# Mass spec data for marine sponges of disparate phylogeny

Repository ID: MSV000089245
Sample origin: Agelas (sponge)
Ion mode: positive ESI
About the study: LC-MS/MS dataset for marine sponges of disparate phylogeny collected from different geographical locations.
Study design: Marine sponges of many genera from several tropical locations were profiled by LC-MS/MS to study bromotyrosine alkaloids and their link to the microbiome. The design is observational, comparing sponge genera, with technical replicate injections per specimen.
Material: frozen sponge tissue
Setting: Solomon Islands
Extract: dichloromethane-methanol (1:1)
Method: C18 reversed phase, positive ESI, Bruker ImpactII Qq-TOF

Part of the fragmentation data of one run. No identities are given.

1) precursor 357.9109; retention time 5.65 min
ion 187.1072: 10; ion 198.0769: 56; ion 199.0795: 6;
ion 223.0485: 4; ion 276.9953: 100; ion 277.9981: 12;
ion 278.9933: 98; ion 279.9961: 10; ion 355.9136: 31;
ion 357.9116: 71

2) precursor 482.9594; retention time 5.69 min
ion 120.0550: 10; ion 161.0704: 13; ion 186.0656: 14;
ion 187.0972: 8; ion 203.0920: 66; ion 215.0920: 22;
ion 232.1185: 100; ion 233.1217: 10; ion 480.9611: 24;
ion 482.9592: 57

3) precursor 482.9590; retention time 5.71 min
ion 120.0552: 10; ion 161.0705: 15; ion 186.0658: 13;
ion 187.0971: 9; ion 203.0920: 67; ion 215.0927: 21;
ion 232.1187: 100; ion 233.1216: 12; ion 480.9619: 21;
ion 482.9596: 54

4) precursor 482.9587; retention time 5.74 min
ion 120.0552: 10; ion 161.0705: 15; ion 186.0658: 14;
ion 201.0771: 9; ion 203.0923: 67; ion 215.0924: 19;
ion 232.1188: 100; ion 233.1218: 12; ion 480.9619: 23;
ion 482.9600: 56

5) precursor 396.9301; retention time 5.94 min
ion 145.1440: 8; ion 153.1125: 26; ion 223.8516: 7;
ion 249.8485: 47; ion 251.8463: 100; ion 253.8443: 46;
ion 256.1294: 10; ion 262.0024: 12; ion 268.8731: 10;
ion 370.8948: 8

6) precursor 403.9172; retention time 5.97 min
ion 68.0495: 14; ion 136.0497: 100; ion 153.0761: 92;
ion 154.0602: 11; ion 179.0555: 12; ion 249.8489: 15;
ion 251.8467: 32; ion 253.8444: 12; ion 401.9183: 10;
ion 403.9168: 23

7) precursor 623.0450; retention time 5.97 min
ion 148.0861: 100; ion 160.0859: 29; ion 260.1609: 10;
ion 393.9692: 11; ion 475.9922: 12; ion 477.9886: 12;
ion 540.0046: 30; ion 558.0151: 10; ion 621.0485: 68;
ion 623.0397: 55

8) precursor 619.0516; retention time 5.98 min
ion 148.0860: 100; ion 149.0890: 8; ion 160.0860: 22;
ion 260.1606: 9; ion 393.9700: 8; ion 455.9846: 9;
ion 477.9878: 14; ion 540.0046: 29; ion 558.0161: 8;
ion 619.0508: 34

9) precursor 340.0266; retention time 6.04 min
ion 102.0544: 19; ion 249.8502: 6; ion 251.8479: 10;
ion 340.0264: 100

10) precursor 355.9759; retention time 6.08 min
ion 145.9415: 9; ion 148.0862: 12; ion 160.0859: 10;
ion 171.9386: 100; ion 173.9364: 79; ion 245.1140: 21;
ion 249.8490: 34; ion 251.8470: 59; ion 253.8450: 19;
ion 262.1404: 40

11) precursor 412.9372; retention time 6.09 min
ion 215.1022: 9; ion 223.8524: 7; ion 245.1139: 12;
ion 249.8490: 51; ion 251.8471: 100; ion 253.8449: 46;
ion 257.1144: 9; ion 262.1409: 7; ion 268.8739: 6;
ion 274.1400: 9

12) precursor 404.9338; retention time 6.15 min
ion 136.0500: 33; ion 153.0765: 33; ion 215.1014: 10;
ion 227.1034: 16; ion 247.1297: 8; ion 249.8493: 45;
ion 251.8472: 100; ion 253.8452: 47; ion 264.0017: 10;
ion 268.8740: 10

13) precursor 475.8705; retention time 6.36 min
ion 102.0548: 24; ion 117.0781: 7; ion 251.8475: 5;
ion 473.8730: 85; ion 475.8709: 100

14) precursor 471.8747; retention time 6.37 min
ion 102.0547: 38; ion 117.0782: 10; ion 130.0860: 3;
ion 138.0653: 2; ion 204.0764: 2; ion 249.8497: 5;
ion 251.8472: 10; ion 253.8456: 5; ion 342.7784: 3;
ion 471.8751: 100

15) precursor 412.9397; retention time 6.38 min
ion 128.0702: 15; ion 196.1295: 10; ion 215.1009: 6;
ion 223.8524: 7; ion 249.8491: 49; ion 251.8471: 100;
ion 252.8503: 6; ion 253.8453: 49; ion 264.0014: 5;
ion 268.8741: 6

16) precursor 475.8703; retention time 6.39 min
ion 102.0548: 22; ion 117.0782: 7; ion 251.8474: 4;
ion 473.8731: 85; ion 475.8710: 100

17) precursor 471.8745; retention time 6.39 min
ion 102.0547: 34; ion 117.0780: 10; ion 130.0862: 4;
ion 152.0556: 3; ion 204.0773: 2; ion 249.8500: 5;
ion 251.8474: 10; ion 253.8455: 5; ion 342.7783: 3;
ion 471.8750: 100

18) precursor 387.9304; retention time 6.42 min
ion 122.0708: 20; ion 231.1346: 29; ion 241.1190: 20;
ion 243.1346: 22; ion 249.8491: 55; ion 251.8470: 100;
ion 253.8450: 37; ion 256.0034: 24; ion 260.1612: 17;
ion 268.8736: 15

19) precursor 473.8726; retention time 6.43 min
ion 102.0548: 18; ion 117.0783: 6; ion 130.0858: 2;
ion 152.0562: 1; ion 249.8495: 2; ion 251.8475: 5;
ion 253.8450: 2; ion 471.8752: 28; ion 473.8732: 100

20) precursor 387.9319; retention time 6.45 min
ion 122.0708: 21; ion 231.1347: 30; ion 241.1191: 17;
ion 243.1347: 24; ion 249.8491: 55; ion 251.8471: 100;
ion 253.8451: 36; ion 255.0031: 15; ion 256.0036: 26;
ion 260.1613: 20

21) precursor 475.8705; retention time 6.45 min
ion 102.0547: 19; ion 110.0711: 4; ion 117.0778: 6;
ion 251.8473: 5; ion 473.8730: 87; ion 475.8711: 100

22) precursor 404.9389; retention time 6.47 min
ion 121.0630: 16; ion 199.0972: 10; ion 216.1239: 18;
ion 241.1192: 25; ion 249.8493: 50; ion 251.8472: 100;
ion 253.8453: 45; ion 254.9971: 8; ion 258.1457: 14;
ion 268.8738: 10

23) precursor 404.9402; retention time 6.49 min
ion 121.0630: 19; ion 138.0893: 10; ion 216.1239: 29;
ion 223.8526: 8; ion 241.1191: 26; ion 249.8491: 52;
ion 251.8470: 100; ion 253.8452: 47; ion 258.1459: 15;
ion 264.0107: 10

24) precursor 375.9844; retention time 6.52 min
ion 102.0552: 15; ion 171.9389: 7; ion 173.9367: 9;
ion 175.0974: 3; ion 243.0985: 3; ion 249.8494: 4;
ion 251.8468: 6; ion 253.8456: 4; ion 373.9882: 64;
ion 375.9850: 100

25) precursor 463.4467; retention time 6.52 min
ion 120.0557: 14; ion 137.0819: 16; ion 152.0564: 65;
ion 174.0772: 14; ion 227.1036: 18; ion 239.1035: 24;
ion 249.8497: 55; ion 251.8478: 100; ion 253.8459: 54;
ion 268.8747: 16

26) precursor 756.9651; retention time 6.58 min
ion 215.0927: 21; ion 242.0911: 13; ion 242.1143: 39;
ion 245.1140: 34; ion 257.1141: 100; ion 274.1410: 88;
ion 286.1399: 12; ion 524.9821: 12; ion 754.9688: 15;
ion 756.9660: 46

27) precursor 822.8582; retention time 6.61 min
ion 215.0929: 13; ion 242.0907: 12; ion 242.1144: 30;
ion 243.0986: 19; ion 245.1142: 39; ion 257.1143: 100;
ion 258.1168: 14; ion 274.1409: 73; ion 820.8621: 30;
ion 822.8610: 43

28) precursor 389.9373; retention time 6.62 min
ion 148.0863: 27; ion 189.1129: 10; ion 223.8522: 11;
ion 231.1348: 11; ion 249.8491: 55; ion 251.8471: 100;
ion 253.8450: 51; ion 260.1613: 13; ion 277.1878: 12;
ion 303.1671: 16

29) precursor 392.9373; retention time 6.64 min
ion 148.0865: 24; ion 223.8524: 11; ion 225.8504: 10;
ion 249.8495: 10; ion 251.8472: 97; ion 252.8504: 10;
ion 253.8452: 100; ion 260.1614: 10; ion 277.1881: 11;
ion 303.1673: 15

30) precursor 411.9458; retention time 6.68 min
ion 148.0863: 17; ion 201.1126: 7; ion 243.1346: 10;
ion 249.8491: 43; ion 251.8470: 100; ion 253.8450: 48;
ion 260.1612: 10; ion 388.9391: 8; ion 389.9378: 20;
ion 390.9371: 13

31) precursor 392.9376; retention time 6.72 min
ion 148.0863: 25; ion 189.1129: 9; ion 223.8521: 13;
ion 225.8501: 13; ion 249.8491: 10; ion 251.8470: 94;
ion 252.8502: 10; ion 253.8449: 100; ion 277.1879: 12;
ion 303.1670: 14

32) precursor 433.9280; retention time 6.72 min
ion 123.0659: 31; ion 138.0648: 7; ion 151.0602: 8;
ion 166.0601: 14; ion 183.0871: 100; ion 249.8491: 17;
ion 251.8470: 31; ion 253.8457: 13; ion 431.9295: 7;
ion 433.9277: 17

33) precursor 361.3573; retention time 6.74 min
ion 72.0806: 9; ion 84.0811: 8; ion 146.0961: 13;
ion 200.1432: 21; ion 211.9563: 7; ion 214.1587: 17;
ion 215.1657: 12; ion 251.8477: 10; ion 290.8760: 25;
ion 361.3578: 100

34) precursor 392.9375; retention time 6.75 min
ion 148.0864: 23; ion 189.1129: 11; ion 223.8523: 13;
ion 225.8502: 12; ion 249.8491: 23; ion 251.8471: 100;
ion 252.8504: 9; ion 253.8450: 93; ion 277.1877: 11;
ion 303.1671: 14

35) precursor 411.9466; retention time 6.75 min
ion 148.0865: 14; ion 243.1345: 9; ion 249.8492: 44;
ion 251.8472: 100; ion 253.8452: 49; ion 260.1614: 8;
ion 388.9383: 13; ion 389.9377: 30; ion 390.4389: 8;
ion 390.9369: 21

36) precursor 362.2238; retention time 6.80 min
ion 146.0961: 9; ion 171.9382: 3; ion 200.1431: 17;
ion 214.1586: 17; ion 215.1653: 11; ion 228.1740: 5;
ion 249.8494: 4; ion 251.8474: 6; ion 290.8753: 6;
ion 362.2245: 100

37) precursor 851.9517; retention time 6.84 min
ion 148.0867: 10; ion 338.1023: 29; ion 350.1028: 100;
ion 351.1051: 18; ion 366.1214: 14; ion 367.1294: 78;
ion 368.1326: 13; ion 393.1093: 13; ion 849.9565: 32;
ion 851.9539: 34

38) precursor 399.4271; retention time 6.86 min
ion 129.0605: 11; ion 189.1131: 12; ion 215.0926: 25;
ion 223.8524: 11; ion 249.8494: 19; ion 251.8473: 100;
ion 253.8454: 67; ion 257.1143: 24; ion 268.8739: 15;
ion 274.1407: 14

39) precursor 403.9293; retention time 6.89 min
ion 138.0656: 12; ion 223.8526: 8; ion 229.1196: 8;
ion 249.8492: 56; ion 251.8472: 100; ion 252.8505: 7;
ion 253.8452: 45; ion 268.8744: 8; ion 330.8905: 9;
ion 401.9555: 9

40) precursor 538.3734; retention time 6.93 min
ion 249.8492: 8; ion 251.8473: 12; ion 253.8460: 5;
ion 389.9389: 3; ion 520.3642: 12; ion 521.3673: 5;
ion 538.3736: 100

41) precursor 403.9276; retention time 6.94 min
ion 223.8521: 9; ion 242.0903: 16; ion 249.8494: 46;
ion 251.8472: 100; ion 252.8502: 6; ion 253.8451: 46;
ion 254.1138: 6; ion 257.1141: 16; ion 271.1411: 7;
ion 274.1410: 8

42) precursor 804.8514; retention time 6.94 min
ion 227.1034: 35; ion 239.1035: 18; ion 254.1143: 34;
ion 257.1141: 55; ion 271.1409: 100; ion 286.1405: 27;
ion 303.1674: 37; ion 521.9816: 16; ion 802.8517: 32;
ion 804.8506: 61

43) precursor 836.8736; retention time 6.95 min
ion 215.0916: 13; ion 242.1134: 29; ion 245.1143: 41;
ion 257.1141: 100; ion 258.1169: 14; ion 274.1406: 71;
ion 286.1407: 12; ion 524.9818: 10; ion 834.8752: 22;
ion 836.8751: 33

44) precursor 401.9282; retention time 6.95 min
ion 223.8527: 8; ion 242.0905: 16; ion 249.8494: 57;
ion 251.8471: 100; ion 253.8452: 41; ion 254.1143: 7;
ion 257.1140: 18; ion 271.1411: 9; ion 274.1412: 7;
ion 286.1406: 5

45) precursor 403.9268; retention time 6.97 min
ion 138.0659: 9; ion 223.8521: 8; ion 242.0907: 11;
ion 249.8492: 47; ion 251.8473: 100; ion 252.8509: 5;
ion 253.8452: 43; ion 257.1142: 12; ion 271.1414: 7;
ion 274.1407: 7

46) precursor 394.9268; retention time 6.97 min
ion 189.1133: 8; ion 215.0925: 16; ion 223.8522: 10;
ion 245.1142: 8; ion 249.8493: 54; ion 251.8473: 100;
ion 253.8453: 52; ion 257.1142: 18; ion 268.8739: 12;
ion 274.1413: 11

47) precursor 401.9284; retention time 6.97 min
ion 138.0658: 6; ion 223.8526: 9; ion 242.0907: 14;
ion 249.8494: 54; ion 251.8473: 100; ion 253.8453: 38;
ion 254.1147: 6; ion 257.1141: 16; ion 271.1410: 8;
ion 274.1414: 9

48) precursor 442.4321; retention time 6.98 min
ion 121.0631: 77; ion 137.0816: 73; ion 163.0970: 20;
ion 164.1051: 22; ion 249.8499: 50; ion 251.8472: 100;
ion 253.8455: 41; ion 266.8763: 11; ion 268.8737: 26;
ion 270.8719: 11

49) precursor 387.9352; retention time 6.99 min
ion 148.0865: 19; ion 189.1128: 8; ion 223.8522: 9;
ion 231.1344: 8; ion 249.8491: 56; ion 251.8470: 100;
ion 253.8450: 34; ion 260.1615: 9; ion 277.1880: 9;
ion 303.1671: 12

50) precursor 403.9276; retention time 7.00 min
ion 138.0660: 8; ion 223.8517: 8; ion 242.0906: 14;
ion 249.8492: 45; ion 251.8470: 100; ion 253.8450: 45;
ion 257.1145: 14; ion 268.8739: 6; ion 271.1403: 8;
ion 274.1402: 6

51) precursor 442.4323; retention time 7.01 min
ion 121.0632: 73; ion 135.0658: 12; ion 137.0815: 91;
ion 163.0972: 18; ion 164.1054: 22; ion 165.0536: 12;
ion 249.8494: 58; ion 251.8471: 100; ion 253.8455: 55;
ion 268.8731: 26

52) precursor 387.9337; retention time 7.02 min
ion 148.0864: 19; ion 223.8525: 10; ion 227.1036: 9;
ion 231.1351: 8; ion 249.8494: 55; ion 251.8473: 100;
ion 253.8456: 36; ion 260.1619: 8; ion 277.1883: 8;
ion 303.1676: 12

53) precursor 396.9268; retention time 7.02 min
ion 137.0821: 6; ion 215.0928: 12; ion 223.8521: 8;
ion 245.1142: 9; ion 249.8494: 54; ion 251.8473: 100;
ion 253.8455: 47; ion 257.1143: 14; ion 268.8737: 10;
ion 274.1409: 11

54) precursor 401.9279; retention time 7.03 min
ion 223.8532: 7; ion 242.0907: 15; ion 242.1151: 6;
ion 249.8494: 55; ion 251.8474: 100; ion 253.8454: 42;
ion 257.1143: 15; ion 271.1411: 8; ion 274.1413: 7;
ion 330.8900: 7

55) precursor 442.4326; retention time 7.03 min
ion 121.0632: 66; ion 135.0660: 11; ion 137.0816: 77;
ion 163.0976: 20; ion 164.1045: 20; ion 249.8493: 56;
ion 251.8472: 100; ion 253.8452: 48; ion 266.8758: 12;
ion 268.8743: 23

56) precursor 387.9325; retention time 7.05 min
ion 148.0864: 19; ion 223.8522: 8; ion 227.1038: 8;
ion 231.1348: 8; ion 249.8492: 55; ion 251.8470: 100;
ion 253.8451: 35; ion 260.1613: 9; ion 277.1878: 9;
ion 303.1673: 11

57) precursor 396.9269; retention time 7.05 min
ion 137.0816: 8; ion 215.0929: 9; ion 223.8529: 8;
ion 245.1138: 7; ion 249.8491: 53; ion 251.8472: 100;
ion 253.8451: 43; ion 257.1139: 12; ion 268.8734: 11;
ion 274.1400: 12

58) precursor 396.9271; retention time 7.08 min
ion 137.0819: 7; ion 215.0918: 8; ion 223.8526: 9;
ion 245.1136: 7; ion 249.8490: 50; ion 251.8472: 100;
ion 253.8451: 50; ion 257.1139: 12; ion 268.8745: 9;
ion 274.1404: 11

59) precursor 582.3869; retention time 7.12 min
ion 137.0821: 10; ion 249.8492: 42; ion 251.8476: 100;
ion 253.8457: 46; ion 268.8733: 14; ion 447.4552: 10;
ion 448.4538: 21; ion 449.4543: 12; ion 580.3899: 10;
ion 582.3880: 38

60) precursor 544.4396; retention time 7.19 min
ion 148.0864: 23; ion 171.9390: 79; ion 173.9369: 82;
ion 190.1091: 25; ion 203.1011: 25; ion 249.8498: 42;
ion 251.8478: 100; ion 253.8457: 44; ion 542.4425: 40;
ion 544.4413: 67

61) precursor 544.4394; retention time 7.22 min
ion 171.9391: 70; ion 173.9368: 76; ion 190.1080: 27;
ion 203.1009: 23; ion 249.8490: 42; ion 251.8473: 100;
ion 253.8453: 41; ion 410.5053: 22; ion 542.4424: 32;
ion 544.4415: 58

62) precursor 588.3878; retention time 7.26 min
ion 136.0502: 19; ion 137.0817: 16; ion 153.0773: 14;
ion 217.1194: 22; ion 241.1195: 17; ion 249.8495: 57;
ion 251.8469: 100; ion 253.8451: 43; ion 268.8749: 15;
ion 456.4550: 16

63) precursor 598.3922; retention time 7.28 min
ion 137.0816: 14; ion 138.0660: 25; ion 153.0760: 12;
ion 249.8495: 50; ion 251.8473: 100; ion 253.8451: 49;
ion 268.8738: 17; ion 280.8740: 15; ion 582.3885: 12;
ion 598.3908: 18

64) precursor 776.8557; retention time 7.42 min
ion 137.0816: 11; ion 148.0863: 13; ion 241.1193: 28;
ion 246.1452: 17; ion 258.1457: 37; ion 275.1724: 100;
ion 276.1748: 16; ion 526.0145: 14; ion 774.8539: 18;
ion 776.8549: 29

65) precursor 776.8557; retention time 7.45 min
ion 137.0818: 12; ion 148.0864: 12; ion 241.1192: 29;
ion 246.1456: 15; ion 258.1458: 34; ion 275.1721: 100;
ion 276.1745: 15; ion 526.0147: 12; ion 774.8556: 16;
ion 776.8561: 27

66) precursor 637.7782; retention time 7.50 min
ion 198.0767: 33; ion 210.0771: 92; ion 288.9954: 59;
ion 290.9932: 60; ion 355.9140: 31; ion 357.9118: 81;
ion 359.9098: 33; ion 367.9139: 40; ion 369.9117: 100;
ion 371.9102: 39

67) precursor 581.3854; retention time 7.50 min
ion 137.0818: 10; ion 188.0925: 19; ion 190.1081: 13;
ion 249.8492: 51; ion 251.8472: 100; ion 253.8452: 45;
ion 268.8735: 13; ion 375.1784: 9; ion 448.4532: 10;
ion 581.3897: 16

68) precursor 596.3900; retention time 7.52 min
ion 137.0813: 10; ion 138.0652: 19; ion 189.0999: 8;
ion 249.8492: 50; ion 251.8474: 100; ion 253.8450: 43;
ion 268.8737: 13; ion 280.8732: 8; ion 464.4563: 9;
ion 582.3877: 8

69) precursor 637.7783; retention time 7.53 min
ion 198.0769: 37; ion 210.0771: 100; ion 288.9954: 58;
ion 290.9934: 64; ion 355.9141: 31; ion 357.9121: 78;
ion 359.9099: 31; ion 367.9144: 38; ion 369.9120: 98;
ion 371.9102: 38

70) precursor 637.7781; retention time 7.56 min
ion 198.0770: 30; ion 210.0771: 79; ion 288.9952: 52;
ion 290.9933: 55; ion 355.9137: 31; ion 357.9119: 84;
ion 359.9102: 29; ion 367.9138: 38; ion 369.9119: 100;
ion 371.9098: 39

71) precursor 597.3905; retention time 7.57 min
ion 137.0819: 12; ion 138.0659: 23; ion 188.0928: 16;
ion 189.1000: 12; ion 249.8493: 54; ion 251.8471: 100;
ion 253.8453: 51; ion 268.8737: 15; ion 581.3830: 14;
ion 597.3925: 11

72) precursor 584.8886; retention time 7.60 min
ion 190.1079: 9; ion 249.8499: 40; ion 251.8473: 100;
ion 253.8454: 49; ion 268.8742: 12; ion 448.4545: 11;
ion 449.4591: 10; ion 582.3925: 22; ion 582.8915: 10;
ion 584.8940: 8

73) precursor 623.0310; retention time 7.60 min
ion 249.8498: 14; ion 251.8470: 34; ion 253.8455: 14;
ion 455.9864: 6; ion 475.9922: 5; ion 477.9892: 14;
ion 540.0065: 43; ion 558.0157: 12; ion 608.4437: 21;
ion 623.0327: 100

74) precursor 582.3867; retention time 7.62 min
ion 137.0813: 9; ion 188.0923: 15; ion 249.8491: 48;
ion 251.8472: 100; ion 253.8456: 48; ion 268.8745: 14;
ion 447.4539: 10; ion 448.4528: 11; ion 449.4574: 10;
ion 582.3905: 22

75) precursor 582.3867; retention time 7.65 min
ion 188.0924: 14; ion 249.8491: 49; ion 251.8473: 100;
ion 253.8453: 47; ion 268.8737: 13; ion 447.4525: 10;
ion 448.4549: 12; ion 449.4566: 12; ion 580.3852: 10;
ion 582.3914: 18

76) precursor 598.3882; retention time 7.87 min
ion 137.0820: 7; ion 138.0657: 17; ion 249.8499: 41;
ion 251.8473: 100; ion 253.8454: 39; ion 266.8762: 7;
ion 268.8736: 12; ion 280.8732: 7; ion 464.4573: 6;
ion 598.3903: 9

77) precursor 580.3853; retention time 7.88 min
ion 137.0824: 12; ion 189.1001: 10; ion 249.8499: 57;
ion 251.8475: 100; ion 253.8453: 44; ion 266.8754: 11;
ion 268.8739: 17; ion 447.4542: 15; ion 448.4554: 22;
ion 449.4573: 13

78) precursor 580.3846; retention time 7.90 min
ion 189.1008: 10; ion 249.8496: 59; ion 251.8472: 100;
ion 253.8455: 40; ion 266.8758: 9; ion 268.8745: 17;
ion 447.4531: 17; ion 448.4558: 24; ion 448.9558: 11;
ion 449.4565: 14

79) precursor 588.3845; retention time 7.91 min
ion 136.0498: 8; ion 137.0818: 8; ion 138.0657: 9;
ion 249.8491: 55; ion 251.8471: 100; ion 253.8453: 42;
ion 268.8731: 13; ion 455.4536: 11; ion 456.4538: 13;
ion 457.4523: 8

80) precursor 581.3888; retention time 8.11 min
ion 137.0817: 11; ion 190.1081: 20; ion 203.0983: 14;
ion 249.8496: 57; ion 251.8477: 100; ion 253.8462: 44;
ion 268.8737: 13; ion 448.4589: 16; ion 449.4603: 16;
ion 581.3931: 16

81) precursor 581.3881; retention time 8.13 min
ion 137.0818: 12; ion 190.1082: 15; ion 203.0988: 14;
ion 249.8495: 51; ion 251.8472: 100; ion 253.8456: 39;
ion 268.8737: 14; ion 448.4569: 17; ion 449.4584: 13;
ion 581.3923: 13

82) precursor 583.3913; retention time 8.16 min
ion 190.1084: 19; ion 203.0991: 14; ion 249.8495: 51;
ion 251.8475: 100; ion 253.8455: 53; ion 268.8740: 13;
ion 448.4571: 15; ion 449.4594: 15; ion 581.3903: 18;
ion 583.3947: 28

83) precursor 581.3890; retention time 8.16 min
ion 137.0819: 9; ion 190.1085: 24; ion 203.0990: 16;
ion 249.8493: 55; ion 251.8472: 100; ion 253.8456: 43;
ion 268.8741: 13; ion 448.4575: 17; ion 449.4581: 16;
ion 581.3902: 15

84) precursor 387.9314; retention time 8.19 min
ion 122.0714: 9; ion 148.0865: 17; ion 189.1126: 8;
ion 223.8525: 7; ion 231.1342: 9; ion 249.8494: 58;
ion 251.8474: 100; ion 253.8453: 38; ion 260.1621: 7;
ion 303.1678: 9

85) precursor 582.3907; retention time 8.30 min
ion 190.1080: 14; ion 203.0994: 13; ion 249.8493: 45;
ion 251.8475: 100; ion 253.8454: 40; ion 268.8736: 12;
ion 448.4569: 14; ion 449.4583: 15; ion 450.4596: 12;
ion 582.3919: 21

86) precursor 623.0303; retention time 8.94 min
ion 331.9539: 19; ion 393.9702: 37; ion 413.9774: 21;
ion 415.9733: 17; ion 455.9876: 26; ion 475.9944: 31;
ion 477.9893: 43; ion 540.0061: 90; ion 558.0170: 29;
ion 623.0328: 100

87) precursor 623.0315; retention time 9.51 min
ion 331.9536: 20; ion 351.9599: 15; ion 393.9715: 30;
ion 413.9756: 20; ion 455.9884: 22; ion 475.9943: 22;
ion 477.9895: 35; ion 540.0070: 75; ion 558.0167: 28;
ion 623.0323: 100

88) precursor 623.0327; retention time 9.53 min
ion 331.9537: 24; ion 393.9709: 32; ion 413.9772: 24;
ion 415.9727: 18; ion 455.9873: 23; ion 475.9933: 28;
ion 477.9895: 44; ion 540.0059: 80; ion 558.0172: 33;
ion 623.0317: 100

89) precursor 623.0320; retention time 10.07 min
ion 331.9532: 16; ion 393.9707: 33; ion 413.9767: 18;
ion 415.9731: 20; ion 455.9875: 26; ion 475.9948: 33;
ion 477.9889: 46; ion 540.0061: 87; ion 558.0175: 37;
ion 623.0325: 100

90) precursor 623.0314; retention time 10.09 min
ion 331.9531: 21; ion 393.9701: 42; ion 413.9771: 22;
ion 415.9727: 20; ion 455.9876: 29; ion 475.9928: 32;
ion 477.9897: 44; ion 540.0059: 95; ion 558.0164: 34;
ion 623.0327: 100

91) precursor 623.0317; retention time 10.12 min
ion 331.9546: 18; ion 393.9701: 26; ion 413.9776: 18;
ion 415.9721: 16; ion 455.9877: 22; ion 475.9930: 23;
ion 477.9888: 32; ion 540.0058: 74; ion 558.0163: 30;
ion 623.0330: 100

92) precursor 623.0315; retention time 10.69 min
ion 331.9536: 19; ion 393.9716: 37; ion 413.9768: 24;
ion 415.9719: 21; ion 455.9874: 30; ion 475.9938: 33;
ion 477.9893: 43; ion 540.0063: 89; ion 558.0176: 38;
ion 623.0321: 100

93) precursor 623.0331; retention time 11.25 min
ion 331.9529: 19; ion 393.9709: 34; ion 413.9774: 20;
ion 415.9733: 19; ion 455.9882: 24; ion 475.9930: 36;
ion 477.9892: 46; ion 540.0062: 100; ion 558.0164: 35;
ion 623.0319: 98

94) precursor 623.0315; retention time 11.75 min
ion 331.9529: 20; ion 393.9706: 35; ion 413.9755: 20;
ion 415.9725: 16; ion 455.9870: 19; ion 475.9938: 27;
ion 477.9890: 39; ion 540.0060: 80; ion 558.0159: 31;
ion 623.0319: 100

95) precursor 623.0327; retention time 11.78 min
ion 331.9538: 18; ion 393.9701: 33; ion 413.9769: 24;
ion 415.9736: 16; ion 455.9871: 27; ion 475.9937: 29;
ion 477.9897: 39; ion 540.0073: 86; ion 558.0179: 32;
ion 623.0318: 100

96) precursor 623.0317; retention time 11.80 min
ion 331.9546: 16; ion 351.9612: 15; ion 393.9711: 24;
ion 413.9763: 19; ion 455.9876: 21; ion 475.9938: 26;
ion 477.9899: 40; ion 540.0064: 81; ion 558.0177: 30;
ion 623.0325: 100

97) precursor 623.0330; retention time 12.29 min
ion 331.9536: 20; ion 351.9589: 15; ion 393.9695: 39;
ion 413.9769: 25; ion 455.9872: 28; ion 475.9937: 28;
ion 477.9893: 50; ion 540.0054: 86; ion 558.0161: 33;
ion 623.0312: 100

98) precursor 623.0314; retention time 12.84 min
ion 331.9526: 20; ion 393.9702: 32; ion 413.9768: 21;
ion 415.9728: 16; ion 455.9874: 29; ion 475.9936: 32;
ion 477.9900: 38; ion 540.0064: 72; ion 558.0178: 31;
ion 623.0320: 100

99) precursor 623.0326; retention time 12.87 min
ion 184.0730: 16; ion 393.9716: 31; ion 413.9759: 22;
ion 415.9731: 17; ion 455.9865: 31; ion 475.9937: 31;
ion 477.9895: 37; ion 540.0060: 85; ion 558.0157: 31;
ion 623.0330: 100

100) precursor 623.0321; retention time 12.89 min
ion 331.9544: 27; ion 393.9707: 39; ion 413.9761: 24;
ion 415.9713: 20; ion 455.9875: 24; ion 475.9940: 36;
ion 477.9893: 48; ion 540.0055: 93; ion 558.0185: 36;
ion 623.0330: 100

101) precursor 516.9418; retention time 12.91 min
ion 143.0259: 36; ion 171.0207: 10; ion 179.0023: 62;
ion 180.9991: 39; ion 206.9973: 51; ion 208.9939: 29;
ion 242.9738: 100; ion 244.9707: 89; ion 246.9680: 15;
ion 516.9423: 14

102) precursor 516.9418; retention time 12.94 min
ion 143.0257: 36; ion 171.0202: 11; ion 179.0023: 66;
ion 180.9994: 37; ion 206.9971: 48; ion 208.9943: 25;
ion 242.9740: 100; ion 244.9713: 83; ion 246.9680: 17;
ion 516.9434: 13

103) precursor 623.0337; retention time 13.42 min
ion 331.9538: 19; ion 393.9710: 32; ion 413.9756: 16;
ion 415.9722: 15; ion 455.9878: 18; ion 475.9945: 21;
ion 477.9892: 37; ion 540.0064: 81; ion 558.0154: 29;
ion 623.0323: 100

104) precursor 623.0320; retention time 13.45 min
ion 331.9532: 20; ion 393.9713: 32; ion 413.9775: 19;
ion 415.9735: 18; ion 455.9875: 24; ion 475.9931: 29;
ion 477.9910: 42; ion 540.0063: 75; ion 558.0170: 29;
ion 623.0320: 100

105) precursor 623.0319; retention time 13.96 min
ion 331.9534: 18; ion 393.9705: 36; ion 413.9776: 21;
ion 415.9729: 15; ion 455.9884: 22; ion 475.9939: 29;
ion 477.9896: 33; ion 540.0065: 72; ion 558.0170: 29;
ion 623.0326: 100

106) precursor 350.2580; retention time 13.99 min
ion 239.2370: 86; ion 313.2739: 100; ion 314.2760: 27;
ion 331.2852: 25; ion 350.2583: 87

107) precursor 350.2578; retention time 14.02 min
ion 95.0847: 22; ion 239.2372: 75; ion 313.2742: 100;
ion 314.2752: 22; ion 331.2863: 27; ion 350.2579: 83

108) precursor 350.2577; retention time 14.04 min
ion 239.2379: 73; ion 313.2742: 87; ion 314.2781: 31;
ion 331.2867: 34; ion 350.2576: 100

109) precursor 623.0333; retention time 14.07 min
ion 331.9538: 16; ion 393.9705: 32; ion 413.9778: 19;
ion 415.9731: 14; ion 455.9872: 22; ion 475.9939: 29;
ion 477.9901: 33; ion 540.0059: 80; ion 558.0181: 25;
ion 623.0319: 100

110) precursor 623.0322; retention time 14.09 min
ion 331.9544: 20; ion 393.9709: 34; ion 413.9766: 23;
ion 415.9730: 17; ion 455.9872: 23; ion 475.9946: 27;
ion 477.9898: 48; ion 540.0070: 75; ion 558.0166: 32;
ion 623.0323: 100

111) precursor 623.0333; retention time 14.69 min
ion 331.9540: 16; ion 393.9711: 28; ion 413.9758: 15;
ion 415.9736: 14; ion 455.9865: 26; ion 475.9922: 21;
ion 477.9906: 42; ion 540.0067: 79; ion 558.0172: 31;
ion 623.0331: 100

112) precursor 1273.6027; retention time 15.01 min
ion 581.2426: 37; ion 582.2466: 11; ion 637.3052: 100;
ion 638.3089: 34; ion 639.3115: 7; ion 1273.6034: 11

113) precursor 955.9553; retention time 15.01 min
ion 204.0862: 4; ion 581.2437: 28; ion 582.2460: 10;
ion 637.3052: 100; ion 638.3088: 35; ion 639.3115: 10

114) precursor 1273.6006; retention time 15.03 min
ion 581.2432: 39; ion 582.2474: 12; ion 637.3058: 100;
ion 638.3088: 37; ion 639.3116: 6; ion 1273.6025: 10

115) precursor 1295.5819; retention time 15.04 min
ion 204.0859: 8; ion 637.3060: 31; ion 638.3087: 17;
ion 639.3126: 6; ion 654.3325: 8; ion 655.3360: 6;
ion 659.2869: 100; ion 660.2907: 34; ion 661.2922: 7;
ion 1295.5900: 6

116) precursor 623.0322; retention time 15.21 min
ion 331.9549: 14; ion 393.9723: 33; ion 413.9776: 20;
ion 415.9738: 19; ion 455.9891: 23; ion 475.9951: 26;
ion 477.9899: 33; ion 540.0070: 72; ion 558.0203: 25;
ion 623.0331: 100

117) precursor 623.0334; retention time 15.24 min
ion 331.9534: 19; ion 393.9699: 28; ion 413.9774: 16;
ion 415.9724: 15; ion 455.9883: 26; ion 475.9943: 24;
ion 477.9902: 32; ion 540.0061: 74; ion 558.0168: 28;
ion 623.0324: 100

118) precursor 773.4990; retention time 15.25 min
ion 109.1014: 24; ion 149.0960: 10; ion 184.0734: 100;
ion 185.0768: 4
